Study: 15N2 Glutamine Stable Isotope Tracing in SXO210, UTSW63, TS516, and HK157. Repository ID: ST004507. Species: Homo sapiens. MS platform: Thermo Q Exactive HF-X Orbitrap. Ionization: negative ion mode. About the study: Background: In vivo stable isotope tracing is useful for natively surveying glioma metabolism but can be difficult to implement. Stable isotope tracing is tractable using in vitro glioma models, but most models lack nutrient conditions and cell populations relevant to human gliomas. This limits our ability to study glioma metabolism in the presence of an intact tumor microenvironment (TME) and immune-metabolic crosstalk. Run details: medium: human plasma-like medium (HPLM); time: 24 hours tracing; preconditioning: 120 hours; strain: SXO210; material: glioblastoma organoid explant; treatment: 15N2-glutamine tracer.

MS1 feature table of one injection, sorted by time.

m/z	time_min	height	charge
87.009	14.00	3.2e5	-
143.071	14.00	1.5e5	-
165.057	14.00	1.5e5	-
130.051	14.00	6.7e4	-
235.954	14.00	6.1e4	-
96.970	14.02	1.0e6	-
109.041	14.02	1.1e5	-
410.928	14.02	7.8e4	-
77.040	14.04	2.2e5	-
99.009	14.04	7.2e4	-
241.218	14.06	8.4e4	-
155.038	14.06	6.2e4	-
73.030	14.07	3.4e5	-
225.207	14.07	1.7e5	-
102.020	14.07	1.7e5	-
123.036	14.07	6.9e4	-
242.176	14.07	6.4e4	-
257.925	14.07	5.8e4	-
181.019	14.07	5.7e4	-
362.907	14.07	5.3e4	-
101.024	14.09	3.4e5	-
280.958	14.09	5.9e4	-
550.862	14.09	5.8e4	-
366.986	14.09	5.3e4	-
124.004	14.09	5.2e4	-
165.016	14.11	9.1e5	-
94.993	14.11	7.4e5	-
214.981	14.11	7.2e5	-
338.985	14.11	1.2e5	-
96.978	14.11	7.1e4	-
474.867	14.13	8.1e4	-
328.925	14.15	8.3e5	1
238.994	14.15	8.6e4	-
112.040	14.15	6.4e4	-
137.034	14.15	5.9e4	-
140.986	14.15	5.9e4	-
121.005	14.19	3.2e5	-
165.006	14.19	1.3e5	-
165.983	14.19	1.1e5	-
352.997	14.19	7.9e4	-
